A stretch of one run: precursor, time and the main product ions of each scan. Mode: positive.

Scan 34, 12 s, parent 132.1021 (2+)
- [86.0971]=100
- [132.1028]=8
- [69.0708]=7
- [115.0955]=3
- [79.2933]=2
- [82.8055]=2

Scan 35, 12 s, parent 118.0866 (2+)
- [72.0816]=100
- [55.0552]=26
- [101.0601]=21
- [56.0504]=8
- [118.0867]=7
- [100.0764]=7
- [59.0500]=3
- [83.0498]=2
- [86.5019]=2

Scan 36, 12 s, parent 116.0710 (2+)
- [70.0659]=100
- [116.0710]=31

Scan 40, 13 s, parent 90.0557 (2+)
- [72.0816]=100
- [73.0847]=11
- [90.0559]=9
- [70.0662]=9
- [73.0657]=3
- [86.9404]=2

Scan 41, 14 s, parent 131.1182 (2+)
- [114.0917]=100
- [131.1181]=81
- [72.0816]=61
- [72.0452]=11
- [86.0973]=10
- [79.1354]=5
- [86.4964]=5
- [75.7996]=4
- [90.5482]=4
- [96.2247]=4
- [110.0961]=4
- [82.6901]=4
- [90.5643]=3
- [86.4903]=3
- [88.0763]=3
- [86.3616]=3
- [82.6960]=3
- [75.8046]=3

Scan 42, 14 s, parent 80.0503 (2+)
- [80.0503]=100
- [53.0395]=1

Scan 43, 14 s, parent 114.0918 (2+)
- [114.0918]=100
- [79.0551]=6
- [69.0707]=6
- [96.0813]=4
- [72.0817]=2
- [86.0720]=2
- [107.8783]=1
- [97.0655]=1
- [79.0102]=1
- [86.3799]=1
- [79.0347]=1
- [55.0551]=1
- [86.5809]=1
- [96.2229]=1
- [77.9416]=1
- [86.3518]=1
- [82.5875]=1
- [86.5507]=1

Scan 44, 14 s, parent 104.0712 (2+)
- [87.0447]=100
- [58.0661]=70
- [86.0607]=33
- [69.0343]=29
- [104.0712]=17
- [107.8843]=6
- [57.0346]=6
- [79.7949]=5
- [87.2743]=5
- [79.9788]=4
- [76.5807]=4
- [95.7875]=4
- [79.8414]=4
- [121.7928]=4
- [73.2900]=4
- [70.7005]=4
- [73.2954]=4
- [99.3950]=3

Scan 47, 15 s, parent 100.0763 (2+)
- [100.0763]=100
- [56.0504]=11
- [83.0864]=9
- [82.0659]=4
- [55.0552]=4
- [83.0503]=1
- [86.7881]=1
- [72.0816]=1
- [86.8162]=1
- [79.4300]=1
- [79.4060]=1
- [77.9429]=1
- [90.8544]=1
- [86.8585]=1
- [82.9771]=1
- [86.8526]=1
- [86.3645]=1
- [79.5624]=1

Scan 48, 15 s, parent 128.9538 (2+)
- [128.9537]=100
- [62.9827]=20
- [86.3673]=4
- [78.9897]=3
- [77.9462]=3
- [82.5358]=3
- [94.8043]=3
- [86.3863]=3
- [78.9709]=3
- [94.7470]=3
- [61.9746]=3
- [109.8757]=3
- [107.8835]=3
- [82.5151]=3
- [86.4020]=2
- [131.6820]=2
- [86.3315]=2
- [82.6508]=2

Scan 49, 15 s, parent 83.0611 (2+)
- [83.0611]=100
- [76.2106]=7
- [79.6609]=6
- [87.0126]=6
- [79.6097]=6
- [86.9407]=6
- [76.2547]=6
- [79.5464]=6
- [73.1125]=6
- [91.0464]=5
- [95.4294]=5
- [79.6398]=5
- [100.1222]=5
- [79.5617]=5
- [76.2008]=5
- [76.3077]=5
- [70.1168]=5
- [73.0705]=5

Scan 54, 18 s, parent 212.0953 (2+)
- [212.0953]=100
- [58.0660]=7
- [72.0817]=4
- [123.0111]=3
- [90.0921]=3
- [153.7617]=1
- [87.4131]=1
- [96.2205]=1
- [88.0762]=1
- [195.1125]=1
- [79.6905]=1
- [164.3457]=1
- [124.8014]=1
- [153.7405]=1
- [87.6201]=1
- [76.0372]=1
- [79.8297]=1
- [50.3222]=1

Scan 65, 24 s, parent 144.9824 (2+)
- [121.9665]=100
- [62.9299]=44
- [144.9823]=15
- [128.1073]=12
- [86.0972]=4
- [87.1925]=4
- [79.7701]=4
- [87.1640]=3
- [76.4143]=3
- [91.2921]=3
- [96.2276]=3
- [79.7753]=3
- [76.4090]=3
- [107.8781]=3
- [79.7499]=3
- [76.3903]=3
- [83.3309]=3
- [95.6618]=3

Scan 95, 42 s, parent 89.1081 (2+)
- [72.0816]=100
- [72.0453]=4

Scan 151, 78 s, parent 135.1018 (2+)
- [73.0655]=100
- [78.8264]=28
- [78.8947]=25
- [86.1812]=25
- [82.4396]=24
- [58.9327]=22
- [86.2292]=22
- [153.2231]=22
- [78.9933]=21
- [94.6363]=20
- [82.3938]=20
- [107.8762]=20
- [94.7539]=19
- [72.4203]=19
- [78.8524]=18
- [75.5485]=18
- [54.1250]=18
- [122.1675]=18

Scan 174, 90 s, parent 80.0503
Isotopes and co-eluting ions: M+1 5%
- [80.0503]=100
- [53.0396]=1

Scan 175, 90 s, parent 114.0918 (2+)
- [114.0918]=100
- [79.0550]=8
- [69.0707]=5
- [96.0812]=5
- [78.5910]=1
- [130.8406]=1
- [72.1782]=1
- [97.0654]=1
- [78.5266]=1
- [107.8809]=1
- [78.6269]=1
- [96.2239]=1
- [78.6179]=1
- [75.2222]=1
- [82.3463]=1
- [85.8983]=1
- [94.4734]=1
- [55.0553]=1

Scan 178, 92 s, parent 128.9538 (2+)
- [128.9537]=100
- [62.9826]=21
- [86.0862]=2
- [78.7460]=2
- [107.8768]=2
- [77.9417]=2
- [86.1287]=2
- [82.3527]=2
- [86.1353]=2
- [78.7351]=2
- [86.1422]=2
- [69.3706]=2
- [90.1706]=2
- [58.9358]=2
- [135.9299]=2
- [78.8014]=2
- [78.7761]=2
- [82.3336]=1

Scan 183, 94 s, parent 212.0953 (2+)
- [212.0954]=100
- [58.0661]=5
- [72.0815]=4
- [123.0115]=3
- [90.0921]=2
- [78.8038]=1
- [121.7811]=1
- [88.0764]=1
- [59.0502]=1
- [86.0737]=1
- [168.0690]=1
- [75.4861]=1
- [82.2917]=1
- [78.7538]=1
- [90.2971]=1
- [86.0817]=1

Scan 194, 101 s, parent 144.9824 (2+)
- [121.9665]=100
- [62.9299]=51
- [144.9829]=17
- [153.0760]=4
- [78.8223]=3
- [77.9356]=3
- [103.9563]=3
- [75.3756]=3
- [96.2181]=3
- [78.6882]=3
- [86.1849]=3
- [78.7045]=3
- [58.9315]=3
- [78.8382]=3
- [82.3670]=3
- [82.3986]=3
- [78.7971]=3
- [78.7091]=3

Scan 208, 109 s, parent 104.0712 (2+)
- [86.0607]=100
- [58.0660]=79
- [87.0450]=52
- [104.0712]=43
- [75.4369]=32
- [82.1961]=31
- [85.9184]=31
- [78.6112]=31
- [72.1756]=30
- [78.5858]=30
- [85.9889]=29
- [54.1264]=28
- [75.4424]=28
- [78.6585]=28
- [82.1186]=27
- [72.2171]=26
- [72.3518]=25
- [72.1536]=25

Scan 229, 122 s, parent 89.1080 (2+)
- [72.0816]=100
- [72.0452]=5

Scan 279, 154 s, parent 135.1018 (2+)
- [73.0656]=100
- [85.9618]=31
- [78.6480]=25
- [77.9354]=22
- [89.0607]=20
- [75.3617]=20
- [78.4608]=19
- [85.8097]=19
- [85.8981]=18
- [78.6044]=18
- [107.8717]=18
- [98.9685]=17
- [89.9418]=17
- [82.1640]=17
- [89.9572]=16
- [153.1134]=16
- [94.2965]=16
- [82.0434]=16

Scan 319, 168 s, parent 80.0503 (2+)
- [80.0503]=100
- [53.0395]=2

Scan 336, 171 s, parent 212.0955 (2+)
- [212.0953]=100
- [58.0660]=6
- [72.0816]=4
- [123.0116]=4
- [90.0919]=3
- [88.0763]=1
- [59.0500]=1
- [78.4229]=1

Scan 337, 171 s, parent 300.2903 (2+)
- [62.0609]=100
- [193.1388]=27
- [283.2627]=15
- [57.0708]=13
- [81.0708]=9
- [123.1173]=7
- [102.0919]=7
- [143.0947]=7
- [99.0448]=7
- [216.1234]=5
- [84.0816]=5
- [71.0865]=5
- [250.1544]=5
- [202.1073]=3
- [145.0507]=3
- [67.0552]=3
- [95.0861]=3
- [282.2783]=2

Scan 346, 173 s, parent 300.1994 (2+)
- [62.0610]=100
- [300.1990]=73
- [213.0912]=55
- [193.1388]=51
- [88.0764]=32
- [91.0549]=31
- [119.0496]=16
- [102.0918]=14
- [57.0708]=14
- [283.2639]=13
- [250.1545]=13
- [143.0940]=12
- [81.0705]=12
- [123.1171]=11
- [84.0815]=10
- [99.0447]=10
- [216.1234]=9
- [202.1085]=7

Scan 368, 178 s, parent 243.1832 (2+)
- [243.1832]=100
- [102.0919]=64
- [302.1962]=30
- [193.1387]=23
- [123.1172]=18
- [81.0706]=16
- [84.0815]=12
- [62.0608]=8
- [424.3072]=6
- [345.2396]=6
- [85.0654]=3
- [128.1072]=3
- [57.0707]=3
- [79.0550]=3
- [58.0661]=3
- [95.0860]=3
- [67.0551]=2
- [202.1086]=2

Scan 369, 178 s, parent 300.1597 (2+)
- [300.1602]=100
- [213.0911]=75
- [88.0764]=54
- [91.0549]=40
- [62.0609]=24
- [119.0494]=22
- [152.0620]=6
- [193.1388]=5
- [65.0394]=5
- [165.0700]=4
- [170.0726]=4
- [283.2631]=3
- [70.0660]=3
- [157.0652]=3
- [107.0498]=3
- [167.0853]=2
- [129.0699]=2
- [57.0708]=2

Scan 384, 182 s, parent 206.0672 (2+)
- [116.0532]=100
- [206.0670]=30
- [88.0222]=30
- [59.9911]=24

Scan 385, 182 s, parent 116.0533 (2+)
- [59.9911]=100
- [88.0222]=98
- [70.0660]=25
- [116.0536]=8
- [86.3518]=2

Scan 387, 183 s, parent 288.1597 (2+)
- [288.1595]=100
- [203.0705]=52
- [88.0222]=42
- [72.0452]=39
- [115.0546]=20
- [107.0497]=17
- [182.0636]=16
- [137.0600]=12
- [194.0638]=8
- [143.0493]=6
- [160.0519]=6
- [132.0571]=3
- [122.0364]=3
- [72.9989]=3
- [112.0759]=2
- [69.0707]=2
- [84.0815]=2
- [188.0472]=2

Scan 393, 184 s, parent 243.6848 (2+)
- [243.6847]=100
- [102.0919]=42
- [303.1991]=17
- [193.6402]=14
- [302.1963]=12
- [103.0950]=10
- [123.1168]=9
- [84.0813]=8
- [81.0705]=8
- [62.0610]=7
- [425.3089]=5
- [300.3634]=4
- [346.2412]=3
- [193.1383]=3
- [82.0743]=3
- [124.1202]=2
- [57.0708]=2
- [85.0656]=2

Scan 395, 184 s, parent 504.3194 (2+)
- [495.8065]=100
- [89.0604]=48
- [504.3196]=42
- [133.0861]=35
- [487.2938]=32
- [177.1122]=10
- [87.0447]=7
- [101.0603]=6
- [145.0859]=4
- [73.0292]=2

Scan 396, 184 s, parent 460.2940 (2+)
- [451.7801]=100
- [443.2668]=83
- [89.0603]=59
- [133.0861]=38
- [460.2933]=16
- [177.1124]=12
- [87.0447]=7
- [101.0602]=6
- [145.0856]=5
- [73.0292]=3
- [57.0343]=2

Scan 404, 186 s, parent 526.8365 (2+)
- [518.3217]=100
- [526.8349]=62
- [89.0604]=46
- [133.0861]=31
- [509.8089]=23
- [177.1122]=9
- [87.0447]=8
- [101.0602]=6
- [90.0637]=4
- [134.0896]=4

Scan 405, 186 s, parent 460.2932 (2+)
- [451.7804]=100
- [443.2670]=81
- [89.0604]=60
- [133.0862]=43
- [460.2931]=18
- [177.1125]=13
- [87.0448]=7
- [101.0603]=5
- [145.0861]=5
- [73.0292]=3
- [57.0344]=3
- [189.1116]=2

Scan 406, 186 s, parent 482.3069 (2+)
- [473.7938]=100
- [89.0604]=45
- [465.2805]=43
- [133.0861]=34
- [482.3058]=26
- [177.1122]=9
- [87.0448]=5
- [101.0602]=5
- [145.0865]=4
- [57.0344]=3

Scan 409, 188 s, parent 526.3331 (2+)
- [517.8200]=100
- [526.3328]=70
- [89.0603]=52
- [133.0861]=34
- [509.3075]=21
- [177.1122]=12
- [87.0447]=8
- [101.0605]=6
- [145.0858]=4
- [73.0292]=2
- [57.0344]=2

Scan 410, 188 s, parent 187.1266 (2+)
- [88.0222]=100
- [187.1266]=96
- [55.0551]=19
- [100.0762]=15
- [83.0863]=15
- [114.0554]=13
- [70.0296]=5
- [72.0451]=3
- [72.9988]=3
- [209.2679]=2
- [81.4747]=2

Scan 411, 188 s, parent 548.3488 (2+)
- [548.3464]=100
- [539.8330]=93
- [89.0604]=51
- [133.0861]=36
- [531.3209]=14
- [177.1125]=11
- [87.0446]=8
- [101.0599]=5
- [145.0865]=4
- [73.0291]=4
- [57.0343]=3
- [131.0706]=3

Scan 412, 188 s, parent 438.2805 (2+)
- [421.2540]=100
- [429.7675]=74
- [89.0604]=50
- [133.0861]=35
- [177.1124]=11
- [438.2792]=6
- [87.0448]=6
- [101.0605]=5
- [145.0863]=4
- [399.2411]=3
- [189.1127]=2

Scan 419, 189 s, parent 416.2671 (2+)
- [399.2410]=100
- [407.7538]=46
- [89.0603]=44
- [133.0861]=34
- [177.1121]=11
- [87.0447]=5
- [101.0603]=5
- [145.0860]=5
- [355.2143]=3
- [57.0345]=2
- [73.0292]=2
- [377.2274]=2

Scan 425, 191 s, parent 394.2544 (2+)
- [377.2274]=100
- [89.0604]=42
- [133.0861]=32
- [385.7410]=25
- [177.1122]=10
- [87.0448]=5
- [145.0862]=5
- [101.0604]=4
- [355.2140]=3
- [57.0343]=3
- [195.1228]=2
- [258.1569]=2
- [333.2003]=2
- [236.1434]=2
- [621.3695]=2
- [189.1124]=2

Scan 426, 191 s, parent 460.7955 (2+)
- [452.2822]=100
- [443.7689]=80
- [89.0604]=43
- [133.0861]=29
- [460.7955]=16
- [177.1125]=9
- [87.0448]=7
- [134.0894]=6
- [90.0636]=5
- [145.0862]=5
- [101.0605]=5
- [57.0347]=3
- [443.2685]=2
- [178.1162]=2

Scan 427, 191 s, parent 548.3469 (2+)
- [548.3460]=100
- [539.8330]=91
- [89.0604]=52
- [133.0861]=39
- [531.3198]=16
- [177.1126]=10
- [87.0449]=7
- [101.0602]=6
- [145.0861]=3
- [73.0291]=2
- [131.0708]=2

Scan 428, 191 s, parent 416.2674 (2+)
- [399.2410]=100
- [89.0604]=48
- [407.7544]=39
- [133.0862]=36
- [177.1122]=11
- [101.0603]=6
- [87.0447]=6
- [145.0862]=4
- [416.2656]=3
- [236.1428]=2
- [57.0345]=2
- [258.1567]=2
- [280.1701]=2
- [377.2249]=2
- [355.2143]=2

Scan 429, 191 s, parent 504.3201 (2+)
- [495.8066]=100
- [89.0604]=45
- [504.3202]=42
- [487.2938]=32
- [133.0861]=30
- [177.1122]=9
- [87.0448]=7
- [101.0601]=5
- [145.0865]=3
- [73.0295]=2
- [221.1385]=2
- [239.1501]=2

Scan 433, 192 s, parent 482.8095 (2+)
- [474.2955]=100
- [465.7821]=45
- [89.0604]=39
- [133.0861]=25
- [482.8088]=25
- [177.1121]=8
- [87.0447]=4
- [134.0897]=4
- [101.0606]=4
- [145.0861]=3
- [90.0636]=3

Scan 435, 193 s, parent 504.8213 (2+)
- [496.3087]=100
- [504.8218]=38
- [89.0604]=37
- [487.7949]=29
- [133.0861]=26
- [177.1125]=8
- [87.0449]=5
- [90.0636]=5
- [134.0893]=4
- [101.0603]=4
- [145.0859]=4

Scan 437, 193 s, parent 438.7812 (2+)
- [421.7556]=100
- [430.2691]=77
- [89.0604]=51
- [133.0862]=31
- [177.1123]=9
- [438.7821]=7
- [90.0637]=6
- [134.0894]=6
- [87.0448]=5
- [101.0602]=5
- [145.0861]=5
- [178.1158]=3
- [421.2546]=3
- [57.0344]=3
- [377.7301]=2

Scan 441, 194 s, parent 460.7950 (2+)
- [452.2821]=100
- [443.7690]=71
- [89.0604]=44
- [133.0861]=30
- [460.7955]=15
- [177.1123]=8
- [90.0640]=6
- [87.0447]=5
- [134.0893]=5
- [101.0603]=4
- [145.0862]=4
- [57.0344]=3
- [178.1162]=2
- [73.0292]=2

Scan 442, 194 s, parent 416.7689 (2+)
- [399.7427]=100
- [89.0604]=44
- [408.2559]=42
- [133.0861]=31
- [177.1124]=9
- [90.0636]=6
- [134.0894]=6
- [101.0602]=4
- [87.0449]=4
- [145.0862]=4
- [377.7286]=3
- [57.0345]=2
- [189.1127]=2
- [178.1157]=2

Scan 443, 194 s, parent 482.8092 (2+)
- [474.2952]=100
- [465.7820]=47
- [89.0603]=45
- [133.0861]=30
- [482.8084]=28
- [177.1125]=7
- [87.0447]=5
- [134.0891]=4
- [101.0605]=4
- [90.0637]=4
- [145.0862]=3
- [57.0343]=3
- [73.0289]=2
- [178.1155]=2

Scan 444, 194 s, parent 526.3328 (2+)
- [517.8200]=100
- [526.3334]=63
- [89.0604]=49
- [133.0862]=33
- [509.3069]=23
- [177.1120]=10
- [87.0448]=6
- [101.0601]=6
- [145.0860]=3
- [131.0703]=2
- [57.0344]=2

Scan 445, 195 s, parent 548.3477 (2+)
- [548.3463]=100
- [539.8332]=89
- [89.0604]=52
- [133.0862]=33
- [531.3192]=13
- [177.1125]=9
- [87.0448]=8
- [101.0603]=6
- [145.0862]=3
- [73.0291]=2
- [131.0706]=2

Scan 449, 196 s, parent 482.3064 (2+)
- [473.7936]=100
- [89.0603]=49
- [465.2802]=46
- [133.0861]=34
- [482.3055]=25
- [177.1123]=11
- [87.0447]=6
- [101.0603]=5
- [145.0862]=4
- [57.0344]=2
- [73.0290]=2

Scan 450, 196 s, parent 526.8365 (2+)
- [518.3217]=100
- [526.8351]=62
- [89.0604]=45
- [133.0861]=31
- [509.8077]=22
- [177.1126]=8
- [87.0446]=6
- [101.0602]=5
- [90.0635]=4
- [134.0897]=3

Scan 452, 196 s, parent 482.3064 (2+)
- [473.7935]=100
- [465.2802]=50
- [89.0604]=43
- [133.0861]=33
- [482.3053]=24
- [177.1123]=10
- [87.0447]=6
- [101.0602]=4
- [145.0862]=4

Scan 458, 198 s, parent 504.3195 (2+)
- [495.8068]=100
- [89.0604]=43
- [504.3202]=39
- [133.0862]=32
- [487.2935]=29
- [177.1125]=8
- [87.0447]=5
- [101.0602]=5
- [145.0863]=2
- [73.0291]=2

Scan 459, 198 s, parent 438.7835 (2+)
- [421.7557]=100
- [430.2690]=73
- [89.0604]=46
- [133.0861]=34
- [177.1124]=10
- [438.7820]=6
- [90.0637]=5
- [134.0895]=5
- [101.0602]=5
- [87.0448]=5
- [145.0858]=5
- [178.1156]=3
- [73.0292]=2
- [57.0344]=2
- [421.2549]=2

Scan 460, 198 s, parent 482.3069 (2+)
- [473.7937]=100
- [465.2807]=46
- [89.0603]=43
- [133.0862]=29
- [482.3065]=23
- [177.1121]=8
- [87.0447]=5
- [101.0601]=5
- [145.0861]=3
- [73.0292]=3
- [57.0344]=2

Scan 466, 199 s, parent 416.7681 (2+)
- [399.7426]=100
- [89.0604]=44
- [408.2558]=44
- [133.0862]=29
- [177.1125]=9
- [134.0892]=6
- [87.0447]=5
- [90.0638]=5
- [101.0602]=4
- [145.0863]=4
- [399.2399]=3
- [57.0345]=3
- [416.7682]=2

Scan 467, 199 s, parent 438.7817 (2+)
- [421.7555]=100
- [430.2690]=70
- [89.0604]=43
- [133.0861]=28
- [177.1125]=9
- [438.7826]=7
- [134.0894]=6
- [90.0638]=6
- [87.0447]=4
- [101.0603]=4
- [145.0860]=3
- [57.0343]=3
- [73.0291]=2

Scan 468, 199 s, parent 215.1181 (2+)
- [215.1181]=100
- [139.0868]=8
- [121.0764]=6
- [80.0502]=6
- [53.0395]=5
- [107.0496]=2
- [81.0456]=2
- [145.0652]=1
- [199.0876]=1
- [88.0764]=1
- [94.0658]=1
- [90.0555]=1
- [76.0223]=1

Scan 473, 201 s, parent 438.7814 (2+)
- [421.7557]=100
- [430.2693]=86
- [89.0604]=50
- [133.0861]=34
- [177.1123]=10
- [438.7833]=6
- [87.0447]=6
- [134.0894]=6
- [101.0604]=5
- [90.0638]=5
- [145.0861]=5
- [57.0344]=3
- [73.0293]=3
- [421.2551]=3
- [178.1151]=2

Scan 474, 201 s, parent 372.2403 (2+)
- [355.2145]=100
- [89.0604]=50
- [133.0862]=38
- [363.7275]=13
- [177.1123]=12
- [145.0864]=6
- [101.0602]=6
- [87.0450]=4
- [333.2019]=4
- [577.3430]=3
- [258.1568]=3
- [236.1435]=3
- [327.2016]=3
- [280.1700]=3
- [533.3147]=3
- [311.1881]=3
- [189.1125]=3
- [217.1071]=2

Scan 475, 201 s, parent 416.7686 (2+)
- [399.7426]=100
- [408.2560]=44
- [89.0604]=44
- [133.0861]=31
- [177.1118]=9
- [134.0893]=6
- [101.0603]=5
- [90.0638]=5
- [145.0859]=4
- [87.0444]=4
- [178.1162]=3
- [57.0344]=2
- [377.7279]=2
- [416.7688]=2
- [399.2426]=2

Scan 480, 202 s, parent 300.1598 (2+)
- [300.1598]=100
- [213.0911]=66
- [88.0764]=47
- [91.0549]=26
- [119.0495]=12
- [215.0706]=10
- [112.0762]=10
- [141.0702]=10
- [152.0622]=6
- [170.0730]=4
- [169.0651]=4
- [65.0396]=4
- [115.0549]=4
- [165.0706]=3
- [167.0859]=3
- [70.0661]=3
- [62.0610]=3
- [187.0760]=2

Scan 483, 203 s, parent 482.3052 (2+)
- [473.7935]=100
- [465.2797]=45
- [89.0604]=45
- [133.0860]=33
- [482.3037]=25
- [177.1124]=10
- [87.0449]=5
- [101.0604]=5
- [145.0859]=3

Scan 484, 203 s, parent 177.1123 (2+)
- [103.0395]=100
- [75.0448]=8
- [57.0707]=7
- [121.0499]=7
- [59.0500]=4
- [90.0178]=3
- [131.1072]=2

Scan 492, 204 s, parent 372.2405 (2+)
- [355.2144]=100
- [89.0604]=49
- [133.0861]=35
- [177.1121]=12
- [363.7268]=8
- [101.0602]=6
- [145.0864]=5
- [87.0449]=4
- [134.0896]=3
- [258.1561]=3
- [236.1439]=3
- [333.2009]=3
- [300.3165]=3
- [280.1702]=3
- [57.0344]=3
- [533.3165]=3
- [577.3452]=2
- [327.2017]=2

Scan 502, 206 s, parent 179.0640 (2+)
- [179.0640]=100
- [136.0217]=17
- [164.0404]=9
- [135.0139]=5
- [163.0330]=1
- [150.0003]=1
- [109.0114]=1
- [73.0291]=1
- [97.0401]=1

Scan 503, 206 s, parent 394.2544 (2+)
- [377.2275]=100
- [89.0604]=38
- [133.0860]=30
- [385.7408]=23
- [177.1124]=9
- [145.0860]=5
- [87.0448]=5
- [101.0602]=4
- [333.2026]=3
- [236.1443]=3
- [195.1230]=2
- [189.1124]=2
- [355.2131]=2
- [258.1564]=2

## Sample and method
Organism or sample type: Homo sapiens
Instrument: Thermo Q Exactive HF hybrid Orbitrap
Clinical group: not peanut allergic (tolerant)
Time: infancy
Material: feces
Sample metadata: chromatography: HILIC; SeQuant ZIC-pHILIC (150 x 2.1 mm,5um); allergic infant: Tolerant infant
Study: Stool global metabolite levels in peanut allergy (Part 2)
